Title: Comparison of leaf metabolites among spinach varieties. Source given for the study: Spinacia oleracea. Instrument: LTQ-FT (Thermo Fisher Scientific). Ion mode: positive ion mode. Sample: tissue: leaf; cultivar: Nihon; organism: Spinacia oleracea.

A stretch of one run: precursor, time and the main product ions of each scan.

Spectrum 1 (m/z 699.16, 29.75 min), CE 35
347.07 100
353.01 15
260.10 9
331.08 7
314.03 5
332.06 4
334.94 3
299.16 2

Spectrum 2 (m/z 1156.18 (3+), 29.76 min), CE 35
1126.65 100
1123.32 95
1502.26 61
1117.22 47
1093.78 45
1107.44 43
1120.78 37
1141.60 35
1085.61 32
1135.53 31
1114.18 29
1111.29 26
1108.61 26
1395.93 26

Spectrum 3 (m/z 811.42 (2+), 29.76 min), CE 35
736.73 100
680.16 60
788.46 33
737.44 24
1165.52 20
666.54 18
680.97 17
722.79 15
1164.56 11
1066.57 9
1222.62 8
794.09 8
728.11 8
1221.73 6

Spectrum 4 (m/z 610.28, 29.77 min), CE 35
449.20 100
398.24 100
448.23 71
397.22 58
578.33 34
195.14 17
366.18 15
369.25 11
437.18 10
436.13 9
236.16 9
368.22 8
365.21 8
577.30 8

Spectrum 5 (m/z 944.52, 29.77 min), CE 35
927.63 100
929.54 31
326.91 29
926.59 4

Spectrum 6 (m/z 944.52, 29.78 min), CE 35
583.30 100

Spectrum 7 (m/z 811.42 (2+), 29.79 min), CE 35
736.90 100
680.18 43
788.49 17
1165.54 15
723.19 14
680.85 14
666.24 12
1222.52 10
793.64 7
1164.54 6
1066.53 5
1166.48 4
727.71 4
1221.59 4

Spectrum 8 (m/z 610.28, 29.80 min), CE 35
449.24 100
398.21 97
397.23 62
448.16 53
578.24 34
195.11 15
368.22 12
437.11 11
366.19 9
436.17 9
369.26 8
577.18 8
365.25 7
236.27 7

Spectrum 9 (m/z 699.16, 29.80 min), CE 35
347.06 100
352.99 15
260.10 9
331.06 5
314.05 4
332.13 4
335.05 3
317.08 2
289.12 2

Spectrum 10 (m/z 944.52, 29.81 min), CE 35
587.93 100
890.44 87
926.19 66
439.37 18

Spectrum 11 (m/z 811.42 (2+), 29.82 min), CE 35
736.89 100
680.20 39
1165.53 19
680.90 17
666.09 13
788.27 10
722.80 10
789.01 8
793.68 8
1164.60 8
667.00 7
1066.53 6
1222.47 6
723.46 5

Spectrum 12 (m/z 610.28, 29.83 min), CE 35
449.16 100
398.24 95
448.16 77
397.24 73
578.24 32
195.11 20
366.18 15
437.15 13
436.16 13
577.51 12
369.17 10
365.20 10
368.18 9
236.20 8

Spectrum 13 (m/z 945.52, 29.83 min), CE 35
922.22 100
599.17 88
912.83 84
579.05 27

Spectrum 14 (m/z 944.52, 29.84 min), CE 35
848.00 100
929.93 54

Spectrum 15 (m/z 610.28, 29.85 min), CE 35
449.17 100
398.24 98
397.24 73
448.18 66
578.37 37
195.11 17
366.26 15
437.16 12
236.26 10
436.00 10
368.16 9
577.36 9
365.22 7
369.27 7

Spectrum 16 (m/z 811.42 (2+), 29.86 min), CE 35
737.03 100
680.35 66
788.37 20
1165.53 18
736.37 16
722.81 14
666.20 11
1164.52 10
1222.58 9
1065.67 8
1166.57 7
1066.52 7
793.55 6
727.99 6

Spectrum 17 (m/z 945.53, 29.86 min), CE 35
811.50 100
896.01 90
913.36 45
927.37 23
573.51 10
901.66 7

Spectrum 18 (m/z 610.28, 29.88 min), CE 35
398.23 100
449.21 86
448.24 75
397.24 68
578.26 33
195.13 13
366.25 13
436.25 12
577.42 11
368.17 11
437.30 9
365.24 9
369.23 8
236.26 8

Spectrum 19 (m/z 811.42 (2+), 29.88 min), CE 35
736.76 100
680.19 49
737.47 29
788.58 21
1165.46 18
680.93 16
666.55 15
723.03 11
1164.50 9
1066.49 7
793.85 7
1222.56 7
728.03 7
1166.56 6

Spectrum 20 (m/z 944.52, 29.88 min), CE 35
698.86 100
856.27 95
563.57 22
782.70 20
926.52 17
827.64 14
628.13 6

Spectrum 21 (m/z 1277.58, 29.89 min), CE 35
818.55 100

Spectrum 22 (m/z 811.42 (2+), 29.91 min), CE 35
736.77 100
680.32 64
737.41 28
788.46 20
666.19 18
1165.53 18
723.04 15
793.62 10
1164.49 9
1066.47 7
1222.59 6
666.98 6
1166.51 6
1221.70 5

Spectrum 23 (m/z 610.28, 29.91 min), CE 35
449.20 100
398.22 99
448.23 86
397.25 72
578.25 42
195.13 22
366.21 16
437.23 13
365.23 10
369.21 10
436.16 10
368.10 9
236.17 9
577.24 9

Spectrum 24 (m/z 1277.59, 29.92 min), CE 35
1213.13 100
1188.57 30
1254.93 30

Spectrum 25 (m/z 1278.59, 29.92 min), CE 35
1222.05 100
1139.91 29
426.26 24
1016.46 7

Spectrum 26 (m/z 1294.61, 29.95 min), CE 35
1053.83 100
986.38 84
610.13 57

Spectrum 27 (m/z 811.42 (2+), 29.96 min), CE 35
736.90 100
680.23 43
788.36 16
1165.50 16
680.95 15
722.78 11
666.52 11
789.00 8
793.63 8
1066.48 7
1164.49 6
1222.49 6
1166.59 5
728.06 5

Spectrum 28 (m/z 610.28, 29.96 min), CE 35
398.19 100
449.17 95
397.19 59
448.15 56
578.22 39
195.19 16
366.18 13
437.09 12
369.16 9
436.10 9
368.25 6
365.21 6
593.28 5
592.26 5

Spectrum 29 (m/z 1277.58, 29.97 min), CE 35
1147.42 100
530.25 34
863.29 27
1056.02 16
1229.47 11
1134.31 6

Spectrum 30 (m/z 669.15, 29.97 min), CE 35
347.11 100
323.09 15
269.19 10
230.12 6
332.14 4
331.11 4
305.05 4
314.13 3
259.15 3
286.99 3
241.15 3
261.09 2
231.23 2

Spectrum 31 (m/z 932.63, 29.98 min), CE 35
898.63 100
799.47 71
861.40 56
747.58 49
821.68 37
899.86 37
790.43 35
779.66 34
860.70 32
804.24 29
892.94 27
766.56 25
800.31 24
917.33 24

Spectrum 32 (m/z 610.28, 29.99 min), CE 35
449.23 100
398.25 94
448.19 48
578.24 41
397.23 39
195.26 15
366.26 14
437.27 12
369.29 11
236.31 6
368.16 6
196.15 6
436.31 6
365.24 6

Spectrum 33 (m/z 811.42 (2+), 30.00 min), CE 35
736.75 100
680.25 54
737.38 24
788.54 23
666.40 18
680.95 15
1165.52 15
722.80 14
793.71 10
1222.57 8
1164.55 8
728.09 8
1066.46 7
1166.54 4

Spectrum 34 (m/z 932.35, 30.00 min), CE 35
628.74 100
860.91 97
911.50 74
861.97 71
859.95 60
560.08 59
865.99 45
845.73 44
837.89 39
471.04 34
899.17 34
398.25 31
718.71 30
652.43 29

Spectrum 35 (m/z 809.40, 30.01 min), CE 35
780.37 100
781.41 42
791.40 37
754.88 31
790.28 27
680.49 24
681.27 22
760.45 21
379.25 19
762.79 15
679.17 14
773.46 13
767.73 12
786.65 11

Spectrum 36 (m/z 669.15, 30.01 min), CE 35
347.09 100
323.12 17
269.07 9
305.00 5
332.12 5
230.21 5
331.17 4
241.17 4
213.16 4
261.05 3
287.18 3
314.01 2

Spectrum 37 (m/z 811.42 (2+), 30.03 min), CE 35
736.71 100
680.16 52
737.50 41
680.89 22
788.42 21
723.00 19
1165.61 18
666.43 18
1222.54 9
1164.66 8
793.87 8
1065.49 7
1066.47 6
1166.55 5

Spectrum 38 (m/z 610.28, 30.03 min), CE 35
398.20 100
449.20 97
448.17 55
397.21 49
578.21 33
437.22 14
195.19 13
436.24 12
366.17 11
369.23 8
236.16 7
365.22 6
196.14 5
593.39 5

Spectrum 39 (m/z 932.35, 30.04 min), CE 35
618.21 100
860.69 94
793.26 84
774.90 74
578.76 48
331.99 44
390.12 42
747.64 32
765.54 22
681.00 15
540.28 12
859.69 9
682.33 8

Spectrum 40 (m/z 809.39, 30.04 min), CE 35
780.36 100
781.40 44
791.49 44
680.23 38
678.97 17
379.85 16
790.23 15
792.38 14
763.64 14
735.75 12
740.10 11
698.36 11
652.39 8
532.11 8

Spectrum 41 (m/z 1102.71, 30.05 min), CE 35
666.22 100
665.24 66
1084.54 47
485.28 30
1044.43 26
648.32 24
647.26 18
486.34 17
607.33 15
893.37 10
339.29 10
892.55 9
835.44 8
487.38 8

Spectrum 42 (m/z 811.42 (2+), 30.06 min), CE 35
736.75 100
680.21 53
737.48 31
788.48 27
1165.55 21
680.96 16
666.22 15
722.76 12
1066.40 10
1222.51 9
1164.51 9
728.10 8
793.85 8
1065.40 5

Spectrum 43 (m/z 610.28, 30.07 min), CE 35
449.27 100
398.21 98
448.23 63
397.19 53
578.26 34
437.20 12
195.08 11
365.19 10
366.24 10
369.18 9
368.10 9
436.24 9
577.29 7
236.19 7

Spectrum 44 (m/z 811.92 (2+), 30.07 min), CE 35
737.52 100
680.95 49
736.80 41
680.16 26
788.98 21
1166.52 16
723.53 14
666.54 13
1165.54 11
794.14 11
1223.54 6
722.78 6
1066.60 6
1164.51 5

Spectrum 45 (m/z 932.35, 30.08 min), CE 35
898.67 100
860.85 50
861.74 49
880.30 35
837.23 35
889.77 35
899.39 32
838.05 30
766.71 27
866.01 26
714.67 24
896.98 22
894.54 22
855.46 19

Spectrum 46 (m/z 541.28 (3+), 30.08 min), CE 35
736.55 100
491.31 11
509.61 7
525.54 5
680.11 4
497.70 4
404.68 2

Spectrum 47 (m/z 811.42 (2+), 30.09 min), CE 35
736.78 100
680.24 55
737.51 19
788.43 19
722.90 18
1165.51 16
680.95 15
666.27 14
1066.50 8
1164.47 7
1222.56 7
794.12 6
728.19 6
1166.52 6

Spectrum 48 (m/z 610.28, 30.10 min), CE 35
449.19 100
398.21 92
397.20 66
448.15 62
578.32 31
195.09 16
437.14 15
366.25 12
436.13 11
369.23 10
365.26 9
368.16 8
577.41 8
236.13 7

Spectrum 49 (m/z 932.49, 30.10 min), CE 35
898.52 100
899.36 47
861.22 45
766.84 40
912.30 36
860.51 29
803.70 26
875.68 25
747.62 23
801.93 23
789.46 22
837.74 20
769.43 18
872.78 17

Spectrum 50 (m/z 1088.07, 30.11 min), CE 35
917.64 100
899.06 69
1028.61 64
860.99 58
837.50 52
865.54 44
1021.87 36
884.53 34
766.57 25
911.88 22
1052.50 22
979.23 20
1008.56 20
957.62 20

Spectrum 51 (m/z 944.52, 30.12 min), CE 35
848.37 100
733.43 55
935.03 50
471.42 24

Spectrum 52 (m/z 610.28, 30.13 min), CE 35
449.29 100
398.33 93
397.23 56
448.22 56
578.24 32
195.15 18
366.36 10
437.19 9
368.16 8
365.41 7
436.16 7
236.19 7
369.28 6
592.31 5

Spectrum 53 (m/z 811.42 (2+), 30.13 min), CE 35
736.72 100
680.18 49
737.41 37
788.47 23
681.00 21
1165.50 17
722.93 15
793.76 11
666.59 11
1164.54 11
1222.56 10
1066.47 7
1065.54 6
665.95 6

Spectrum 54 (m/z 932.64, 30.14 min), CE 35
898.61 100
861.74 61
861.04 33
766.53 30
714.73 20
823.34 19
874.77 19
793.56 19
831.06 16
865.57 14
879.50 13
547.31 12
471.21 12
799.65 10

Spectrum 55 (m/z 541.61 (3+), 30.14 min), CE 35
736.70 100
491.49 14
737.44 12
509.79 9
525.84 6
497.96 5
680.55 4
679.89 3
582.83 3
482.29 2

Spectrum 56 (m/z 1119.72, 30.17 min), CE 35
881.10 100
810.59 68
1086.98 67
523.20 64
420.19 53
481.22 45
650.39 41
514.05 29
545.20 20

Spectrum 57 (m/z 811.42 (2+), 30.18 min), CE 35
736.88 100
680.36 48
788.48 18
1165.47 16
722.91 14
666.18 10
793.73 8
1164.42 7
1066.46 5
728.09 5
1222.56 5
1166.55 5
666.81 4
737.95 4

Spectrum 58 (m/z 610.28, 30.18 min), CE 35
398.21 100
449.21 92
448.18 68
397.22 61
578.32 35
195.11 18
366.28 13
369.17 10
365.23 9
577.23 8
436.26 8
368.17 7
437.29 7
236.12 7

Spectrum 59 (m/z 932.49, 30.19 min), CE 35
898.64 100
799.65 65
837.02 54
899.31 51
842.49 48
740.40 42
733.89 42
861.00 41
757.05 38
705.13 28
827.73 27
911.40 25
884.62 22
687.35 22

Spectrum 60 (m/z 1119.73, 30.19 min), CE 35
1102.06 100
918.73 97
735.40 95
893.69 79
1101.16 73
1089.03 50
794.28 32
943.39 24
716.16 24
810.62 24
